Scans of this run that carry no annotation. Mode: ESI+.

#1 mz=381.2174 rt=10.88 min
81.069:40 93.070:45 99.081:37 107.086:78 109.064:34 109.099:28 121.101:37 123.117:57 133.101:61 137.059:93 147.118:33 149.132:24 151.110:26 159.117:26 165.054:100 169.085:34 171.116:36 175.112:27 183.066:31 189.129:29 257.187:29 267.176:30 285.183:72 287.195:37 295.167:28 303.194:56 313.178:66 331.189:87

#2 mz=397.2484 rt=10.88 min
81.069:12 93.070:17 95.086:18 97.065:10 107.086:25 121.101:19 123.079:11 123.115:25 133.102:12 135.116:13 145.102:11 147.115:23 151.075:13 163.145:14 165.123:11 173.130:23 187.110:12 189.125:10 211.148:14 241.195:16 251.180:17 269.191:27 287.198:40 297.186:31 301.221:15 315.195:100 316.197:23 347.221:30

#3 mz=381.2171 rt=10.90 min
81.069:40 93.070:42 99.079:30 107.085:89 109.065:36 121.100:40 123.116:47 133.101:56 137.060:100 147.115:30 151.111:29 155.070:30 165.053:97 169.086:34 171.116:26 175.111:27 183.067:28 189.125:31 239.178:22 257.188:23 267.173:25 285.183:69 287.201:26 295.167:37 303.193:40 313.179:68 331.187:69 363.217:29

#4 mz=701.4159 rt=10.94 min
287.198:5 289.215:15 315.193:11 333.205:100 334.210:22 351.216:83 352.220:17

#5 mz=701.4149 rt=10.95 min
289.214:12 315.193:6 333.205:100 334.207:21 351.215:70 352.222:19

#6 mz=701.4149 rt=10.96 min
287.197:4 289.215:14 315.195:10 333.206:100 334.210:19 351.216:82 352.218:22

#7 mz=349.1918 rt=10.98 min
81.069:61 93.070:75 95.086:62 105.071:36 107.085:85 109.102:48 119.086:44 121.102:59 123.116:53 133.102:57 135.116:58 147.114:64 149.130:40 151.072:40 159.116:53 161.131:33 173.134:61 179.108:33 189.121:34 191.106:35 207.136:33 241.196:43 269.189:47 287.201:100 289.219:82 297.182:44 315.196:73 333.208:60

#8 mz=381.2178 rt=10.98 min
81.070:26 83.085:22 93.070:30 105.069:21 107.085:65 119.084:19 121.100:27 123.117:99 133.101:60 137.060:25 147.116:26 149.135:23 151.110:19 165.055:25 171.115:53 189.125:20 197.130:21 207.103:38 225.121:19 257.191:23 267.173:43 285.184:84 295.169:30 303.195:40 313.182:43 331.189:100 332.191:22 349.201:46

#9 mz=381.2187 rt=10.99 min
81.069:24 83.085:21 93.070:38 107.086:76 111.081:19 121.100:36 123.117:95 133.101:58 137.059:36 147.116:27 149.133:25 151.110:26 165.055:40 171.116:54 175.112:22 183.114:19 189.128:20 197.132:19 207.101:54 239.180:20 267.172:36 285.183:79 295.169:25 303.195:48 313.182:47 314.184:19 331.190:100 349.200:59

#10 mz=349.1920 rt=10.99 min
81.071:51 93.070:49 95.087:59 107.084:100 109.101:47 119.085:44 121.102:54 123.117:46 133.101:59 135.081:36 135.116:39 137.059:36 145.099:33 147.116:48 149.125:31 159.117:42 161.133:35 171.116:39 173.131:82 179.103:37 207.137:34 241.192:40 269.191:36 287.199:72 289.216:64 297.187:42 315.192:59 333.207:53

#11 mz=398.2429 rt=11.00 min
81.069:14 93.067:12 107.085:32 121.099:27 123.118:71 133.099:32 137.132:11 147.116:16 149.129:15 165.128:40 183.138:26 207.102:15 225.111:12 267.176:12 269.186:11 285.184:22 286.188:10 287.198:19 297.185:11 303.195:32 313.180:34 315.198:15 321.205:15 331.191:64 332.191:14 347.219:11 349.199:100 350.208:14

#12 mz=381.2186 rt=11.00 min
81.069:19 83.086:23 93.069:36 95.085:17 105.069:18 107.085:69 121.100:32 123.116:100 133.101:53 137.060:24 147.115:16 149.130:28 151.113:23 165.054:27 171.117:42 175.110:21 197.131:22 207.102:50 239.180:19 257.187:18 267.174:38 285.183:62 295.168:21 303.195:49 313.181:37 331.190:95 332.195:22 349.202:36

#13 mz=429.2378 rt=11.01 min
81.069:13 83.085:13 93.068:10 107.086:36 111.078:13 115.076:14 123.117:56 125.096:13 129.088:12 141.090:16 151.114:12 159.100:100 161.094:9 163.112:28 169.122:66 170.128:10 179.105:21 181.123:30 189.090:10 195.113:9 199.132:17 207.099:12 267.194:13 285.187:16 313.182:17 317.213:11 331.180:21 349.197:9

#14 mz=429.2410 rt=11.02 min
91.053:11 93.070:15 99.082:6 107.087:24 115.076:11 119.085:9 123.080:7 123.118:41 125.090:7 133.099:10 141.098:7 151.109:11 159.101:100 160.109:8 161.101:10 163.111:20 169.121:50 170.124:8 181.121:17 199.130:10 207.107:9 243.145:7 285.191:10 313.177:15 317.216:12 331.186:13 345.207:8 363.221:13

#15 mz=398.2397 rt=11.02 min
93.072:17 95.085:16 107.085:35 109.100:14 121.101:40 123.116:80 133.105:19 139.114:16 147.116:37 149.131:19 151.077:25 151.108:17 165.127:47 171.116:23 183.137:68 207.100:18 285.179:41 287.200:26 295.169:21 303.192:31 313.182:32 315.187:27 321.196:15 331.189:74 332.190:24 333.209:14 349.203:100 350.207:16

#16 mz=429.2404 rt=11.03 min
73.029:9 81.070:15 83.083:10 95.086:14 97.064:9 107.085:44 109.098:10 115.073:23 119.082:19 123.043:9 123.079:15 123.116:49 125.094:8 145.103:11 151.111:20 159.101:100 161.096:10 163.113:21 169.121:70 179.106:12 181.123:14 189.121:9 199.132:11 285.181:11 313.177:25 331.190:26 345.204:10 363.241:16

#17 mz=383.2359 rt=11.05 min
81.069:32 93.070:22 95.087:26 107.084:100 109.101:22 119.086:22 121.104:25 123.080:39 123.115:44 133.101:39 145.100:30 147.116:21 149.134:21 151.075:84 159.117:25 163.114:27 171.116:25 173.131:46 175.114:24 179.069:59 179.102:32 207.100:23 269.190:39 287.202:63 297.189:22 303.191:21 315.195:32 333.205:34

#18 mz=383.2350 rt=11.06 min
81.069:30 93.071:30 105.068:23 107.085:100 119.087:25 121.102:36 123.081:44 123.116:33 125.095:24 133.100:36 135.113:29 145.100:29 147.118:26 151.074:91 151.108:25 159.117:34 161.096:23 163.110:44 173.133:40 175.112:27 179.069:57 179.102:24 189.126:30 191.139:30 269.191:49 287.201:68 315.193:34 333.204:41

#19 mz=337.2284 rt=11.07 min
69.070:52 81.070:100 83.085:61 93.071:68 95.086:96 97.101:52 105.069:54 107.085:76 109.065:30 109.100:88 119.084:47 121.103:57 123.118:49 131.088:28 133.100:59 135.120:41 145.101:54 147.116:65 149.133:51 157.099:26 159.115:38 161.130:49 163.151:26 173.131:31 175.150:29 185.133:38 199.147:38 301.218:41

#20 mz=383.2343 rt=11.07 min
81.070:23 93.070:27 95.084:30 105.070:30 107.085:100 109.099:22 121.100:30 123.081:57 123.118:30 133.103:41 135.117:24 145.101:23 147.116:26 151.074:94 151.105:29 159.116:29 161.094:22 163.111:40 173.132:48 179.070:66 179.102:32 209.123:22 251.182:23 269.192:39 287.201:75 297.189:29 315.189:41 333.207:30

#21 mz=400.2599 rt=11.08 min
81.070:27 93.071:24 107.085:100 109.101:21 119.082:26 121.099:75 123.079:29 123.116:57 131.085:24 135.114:23 137.132:36 139.113:25 147.115:49 151.074:62 159.118:22 165.127:96 173.135:30 179.069:32 179.107:22 183.136:89 269.189:37 287.203:58 297.188:23 305.207:28 315.195:52 331.184:27 333.208:32 347.223:24

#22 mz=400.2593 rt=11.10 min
81.067:36 93.069:25 95.084:20 105.070:27 107.085:64 109.062:19 109.100:22 121.101:76 123.116:31 133.101:20 137.129:40 139.113:27 147.115:51 151.073:55 163.118:19 165.126:100 166.132:24 179.066:20 183.137:90 269.185:22 285.183:19 287.200:58 297.188:39 313.185:19 315.198:46 331.189:19 333.200:56 347.223:19

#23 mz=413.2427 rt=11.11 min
81.069:16 93.071:19 105.071:11 107.086:54 109.102:11 121.099:24 123.077:11 123.117:100 124.118:9 133.102:9 137.131:13 151.111:32 163.107:8 165.130:22 169.121:40 183.138:23 187.114:8 197.125:8 199.145:8 209.093:9 249.159:9 267.174:12 285.181:24 295.167:8 301.182:9 303.201:18 313.178:13 331.194:23

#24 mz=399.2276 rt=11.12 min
81.070:31 93.072:25 95.086:25 107.085:56 109.065:28 121.102:65 123.080:19 123.120:31 133.101:16 137.131:25 139.112:24 147.117:32 151.075:29 151.109:25 165.126:100 166.130:18 179.098:19 183.136:88 269.185:21 285.190:23 287.200:40 297.187:23 303.192:31 313.180:26 315.201:33 331.181:20 333.203:32 347.220:17

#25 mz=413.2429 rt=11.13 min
81.068:18 93.069:18 95.083:9 105.073:11 107.086:75 109.099:21 119.082:12 123.117:100 124.124:17 133.098:17 145.101:10 147.116:15 149.131:10 151.075:9 151.111:44 152.115:13 165.089:11 165.125:19 169.122:41 183.137:39 259.164:13 267.173:11 285.184:31 289.188:10 303.191:13 313.179:27 331.187:15 332.189:11

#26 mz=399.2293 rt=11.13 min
81.069:20 93.069:15 95.088:15 105.068:31 107.084:70 119.085:19 121.100:75 123.118:19 137.134:31 139.112:36 145.099:17 147.115:46 151.073:31 151.112:14 159.113:15 165.127:100 179.072:15 183.138:87 251.173:21 269.187:29 285.189:17 287.198:29 295.164:14 305.215:15 313.179:28 315.189:41 331.189:32 333.207:24

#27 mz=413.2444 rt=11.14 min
93.068:20 95.084:10 105.071:8 107.084:73 109.101:15 119.085:8 121.098:12 123.117:100 124.122:8 133.100:22 137.094:8 139.074:8 147.116:11 151.113:37 153.089:7 165.124:26 169.122:45 170.124:11 183.139:28 187.108:9 209.079:10 249.161:7 261.138:7 267.171:12 285.190:18 303.198:7 313.176:32 331.189:16

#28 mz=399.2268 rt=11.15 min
81.066:44 95.085:23 107.085:58 121.101:67 122.107:15 123.116:37 133.098:16 137.130:32 139.110:40 147.117:40 151.077:24 161.095:16 165.126:100 166.136:17 173.128:18 179.077:20 181.090:15 183.137:89 184.142:21 269.183:20 285.189:23 287.201:33 303.193:16 305.217:21 313.183:21 315.186:34 331.188:24 333.199:18

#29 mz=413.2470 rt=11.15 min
81.070:9 93.069:9 95.084:9 107.085:65 109.100:12 119.086:7 121.105:8 123.076:10 123.116:100 137.128:7 147.117:8 151.113:35 163.075:10 165.127:24 169.121:44 170.126:8 183.137:23 187.115:11 259.167:9 267.179:14 285.185:19 295.167:8 299.206:8 303.192:11 313.180:24 314.184:8 317.208:11 331.187:11

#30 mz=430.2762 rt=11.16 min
93.071:11 107.086:43 121.119:7 123.116:100 124.118:16 127.111:7 133.103:7 142.093:7 151.113:28 163.111:19 169.122:91 170.127:14 181.120:23 189.119:7 199.141:6 209.077:7 267.169:8 267.197:7 285.184:21 295.168:14 303.193:10 313.180:37 314.180:8 317.204:12 331.191:35 332.188:8 345.204:10 363.215:13

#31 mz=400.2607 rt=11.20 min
93.070:20 107.085:60 121.100:27 133.101:26 135.117:22 147.118:28 151.074:56 151.111:23 161.132:22 163.110:22 165.126:24 169.085:60 173.134:43 179.071:71 179.104:48 183.133:29 191.140:21 207.103:26 251.178:37 269.191:48 287.203:63 288.203:22 297.185:72 305.210:22 315.193:100 329.210:26 333.207:49 347.220:48

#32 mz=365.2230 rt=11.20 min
81.070:26 91.054:21 93.069:37 95.087:29 105.072:21 107.086:72 109.065:26 109.101:25 119.084:27 123.081:28 131.086:30 133.102:33 135.118:27 137.061:28 149.094:25 151.075:100 161.132:25 163.110:24 169.085:38 171.114:24 173.134:50 179.067:66 179.103:49 251.176:22 269.192:31 287.203:39 297.184:29 315.195:22

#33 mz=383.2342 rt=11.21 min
81.069:27 93.070:36 95.085:29 107.085:100 119.084:30 121.101:29 123.080:44 131.085:31 133.100:50 135.115:28 137.059:24 145.101:29 147.116:31 151.075:90 151.109:48 159.116:26 161.095:24 163.111:33 173.132:63 179.069:75 179.104:69 241.192:23 251.179:33 269.189:54 287.201:70 297.185:47 315.196:51 333.208:23

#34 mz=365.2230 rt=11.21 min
81.068:32 93.071:47 95.087:26 107.085:57 109.066:23 109.101:24 119.086:24 121.101:25 123.081:40 131.083:22 133.100:41 137.060:40 145.100:26 149.094:23 151.075:100 151.105:24 163.116:22 169.088:29 173.131:50 179.071:67 179.102:40 207.101:32 241.196:21 251.187:23 269.193:21 287.201:42 297.180:22 315.203:28

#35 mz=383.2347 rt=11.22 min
93.070:42 95.085:27 107.085:100 109.065:25 109.102:25 119.084:31 121.100:31 123.080:36 133.101:61 135.116:39 137.060:26 145.101:31 147.117:30 151.076:86 151.109:56 159.115:30 163.111:31 169.088:28 173.132:66 179.070:72 179.104:75 241.194:25 251.179:34 269.191:48 287.201:78 297.185:46 315.195:54 333.203:26

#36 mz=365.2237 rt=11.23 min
81.070:24 93.070:32 95.086:36 107.087:84 109.064:28 109.102:26 119.085:19 121.099:28 123.080:41 131.088:33 133.103:42 135.116:25 137.059:40 145.102:32 147.117:26 149.095:19 151.075:100 161.130:27 163.112:26 169.088:34 173.133:44 179.073:40 179.104:54 251.181:25 269.189:24 287.204:32 297.186:23 315.198:32

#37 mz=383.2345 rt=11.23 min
81.069:24 93.069:39 95.085:26 107.085:100 109.064:22 109.101:25 119.084:23 121.101:28 123.081:42 133.101:49 135.116:30 145.102:25 147.115:30 151.075:82 151.109:48 159.117:24 163.111:30 169.088:24 173.132:65 179.070:74 179.104:73 207.101:23 251.180:30 269.190:52 287.200:66 297.185:40 315.195:60 333.207:26

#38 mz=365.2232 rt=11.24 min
81.068:30 93.068:37 105.070:23 107.085:75 109.064:38 109.100:30 119.085:22 121.101:22 123.080:37 131.087:24 133.101:40 135.118:24 137.059:41 145.100:31 151.076:100 151.107:32 161.132:29 163.113:28 169.090:33 173.132:69 179.069:81 179.103:32 207.107:21 251.180:20 269.189:31 287.197:43 297.189:30 315.194:33

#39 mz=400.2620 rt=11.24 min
93.071:18 107.086:43 119.083:18 121.100:22 123.082:18 133.101:23 145.100:17 151.075:50 151.113:29 163.107:24 169.087:52 173.133:33 179.071:56 179.105:42 191.144:20 207.102:28 241.192:17 251.183:20 269.188:47 287.200:88 288.203:19 297.183:59 305.206:20 315.195:100 316.200:26 329.211:28 333.208:50 347.219:39

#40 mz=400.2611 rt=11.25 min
93.069:18 107.086:54 121.101:17 131.085:18 133.101:28 135.116:23 147.115:20 151.075:48 151.109:28 159.116:19 169.085:46 173.132:46 179.070:58 179.103:52 191.142:21 207.101:21 241.193:19 251.180:23 269.191:42 287.198:71 297.186:52 298.189:21 305.212:18 315.196:100 316.196:26 329.209:22 333.205:53 347.218:43

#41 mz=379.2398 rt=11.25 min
81.068:53 93.070:70 95.086:35 107.086:99 119.086:52 121.102:60 123.118:57 133.100:78 135.117:66 137.060:50 145.100:43 147.119:50 159.114:40 163.110:38 165.054:34 171.113:42 173.130:44 179.105:34 185.129:39 241.195:76 269.192:72 285.183:39 287.199:100 297.189:42 303.189:40 313.180:38 315.197:81 347.221:33

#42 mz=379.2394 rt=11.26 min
81.069:51 93.070:72 95.086:46 105.069:37 107.086:91 109.101:49 119.085:39 121.101:68 123.115:37 133.100:70 135.117:80 137.061:33 145.101:31 147.114:60 151.079:31 159.115:39 171.116:39 173.132:43 185.132:39 189.125:30 213.127:41 241.195:80 251.179:40 269.189:87 287.201:96 297.182:43 315.195:100 347.222:57

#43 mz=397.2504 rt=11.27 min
95.087:18 107.086:32 109.101:17 119.085:26 121.100:21 123.116:23 135.118:21 145.100:28 151.077:20 151.111:24 163.112:24 163.149:24 173.131:39 179.067:37 179.103:36 207.100:21 211.142:18 241.196:23 251.177:34 269.188:59 287.199:77 297.185:71 301.218:18 305.214:18 315.197:100 329.211:19 333.203:42 347.223:55

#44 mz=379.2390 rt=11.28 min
81.070:39 93.071:55 95.087:43 107.085:63 109.101:45 119.085:31 121.101:58 123.116:42 133.101:63 135.116:70 145.100:27 147.117:38 151.075:27 159.117:32 171.117:29 173.132:37 185.133:33 199.144:26 213.126:34 241.194:72 251.178:39 269.189:94 273.151:35 287.200:93 297.184:52 315.194:100 329.213:28 347.222:64

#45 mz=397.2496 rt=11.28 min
93.069:14 95.085:15 107.085:31 109.101:18 121.102:16 123.118:16 133.103:18 135.116:21 145.103:19 147.115:25 163.109:13 163.144:15 169.089:14 173.132:30 179.071:15 179.103:14 191.105:16 241.195:22 251.182:14 269.188:31 287.198:57 297.185:38 301.217:17 315.194:100 316.195:13 329.209:20 333.209:21 347.221:37

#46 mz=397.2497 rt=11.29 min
95.087:19 105.068:13 107.084:30 109.100:14 121.101:19 123.113:15 133.105:15 135.118:13 145.101:14 147.115:19 151.075:18 159.117:13 163.110:15 163.145:16 169.087:13 173.132:29 179.105:15 185.131:14 241.194:25 251.176:20 269.191:44 287.201:68 297.183:29 315.195:100 319.234:14 329.215:20 333.203:16 347.220:50

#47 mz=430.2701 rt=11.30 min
81.069:7 107.085:30 108.089:6 109.101:6 123.116:100 124.118:11 133.099:5 151.112:40 163.107:12 169.121:93 170.124:12 182.130:6 199.133:6 223.091:5 249.164:8 261.148:6 267.173:7 285.181:13 285.228:7 303.187:7 313.177:39 314.182:5 317.208:10 331.186:24 345.207:12 345.271:5 346.209:6 363.215:10

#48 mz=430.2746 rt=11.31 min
91.054:6 107.086:42 108.090:5 109.101:5 121.100:6 123.117:97 124.120:10 133.101:8 151.110:52 163.116:10 169.121:100 170.126:17 181.132:8 195.106:5 199.131:9 209.079:8 249.163:7 267.170:9 277.184:6 285.190:17 303.190:10 313.180:40 317.211:7 331.186:20 345.202:16 363.216:14 364.217:6 381.232:5

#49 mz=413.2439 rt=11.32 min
81.069:8 93.070:8 95.085:7 107.086:36 109.103:7 121.101:8 123.117:54 133.102:9 135.116:22 147.116:7 151.111:26 169.122:26 195.101:7 241.200:13 251.181:12 269.187:18 273.149:15 287.202:26 297.184:20 301.219:9 313.178:9 315.195:53 316.198:12 319.227:8 329.210:35 330.218:8 347.221:100 348.222:23

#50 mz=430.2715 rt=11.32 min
93.074:5 107.086:39 109.101:8 123.117:89 124.123:8 133.100:6 151.110:40 163.108:6 169.121:100 170.131:9 181.119:5 209.082:11 267.174:12 273.149:6 285.187:18 286.200:5 295.164:5 303.191:13 313.181:35 314.180:10 317.210:8 331.191:32 332.196:7 335.215:5 345.204:12 345.248:7 363.218:10 364.217:6

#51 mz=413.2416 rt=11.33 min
81.069:10 93.069:16 95.086:12 107.086:40 109.100:9 123.116:74 124.120:12 133.101:13 135.116:17 151.111:27 169.121:33 173.133:9 241.194:17 251.176:9 269.189:21 273.147:12 285.181:9 287.199:34 297.182:19 301.212:18 311.201:10 313.181:8 315.196:69 316.197:12 329.210:38 331.184:10 347.222:100 348.223:22

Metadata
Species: Eremophila abietina
Mass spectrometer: micrOTOF-Q II
Setting: eremean
Phylogenetic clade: h11
Material: leaf extract
Project: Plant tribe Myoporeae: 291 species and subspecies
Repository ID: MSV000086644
